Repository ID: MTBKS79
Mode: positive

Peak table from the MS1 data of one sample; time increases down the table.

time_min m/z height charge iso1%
4.87 550.836 1.6e4 - -
4.87 608.274 1.4e4 - -
4.87 267.945 1.4e4 - -
4.87 117.590 1.3e4 - -
4.87 1335.871 1.2e4 - -
4.87 1103.636 1.1e4 - -
4.87 154.999 1.1e4 - -
4.87 154.998 1.0e4 - -
4.87 551.329 9.8e3 - -
4.87 312.992 9.1e3 - -
4.87 1125.541 8.9e3 - -
4.87 405.468 8.5e3 - -
4.89 309.986 1.3e4 - -
4.89 1080.891 9.5e3 - -
4.89 405.219 8.9e3 - -
4.92 609.238 5.2e4 1 14
4.92 304.643 4.0e4 2 26
4.92 810.341 3.5e4 2 70
4.92 235.183 3.2e4 - -
4.92 1123.719 2.0e4 - -
4.92 154.001 1.5e4 - -
4.92 304.648 1.1e4 - -
4.92 609.324 9.4e3 - -
4.95 819.417 3.7e4 - -
4.95 311.992 2.4e4 - -
4.95 821.408 2.3e4 - -
4.95 626.279 2.0e4 - -
4.95 154.001 2.0e4 - -
4.95 379.038 2.0e4 - -
4.95 609.229 1.5e4 - -
4.95 1080.226 1.4e4 - -
4.95 308.977 1.1e4 - -
4.95 818.435 9.8e3 - -
5.09 1360.764 5.4e4 2 154
5.09 1115.055 4.5e4 1 36
5.09 405.210 3.9e4 - -
5.09 1101.633 3.4e4 1 54
5.09 405.196 3.2e4 2 37
5.09 641.271 3.2e4 - -
5.09 834.409 3.1e4 2 84
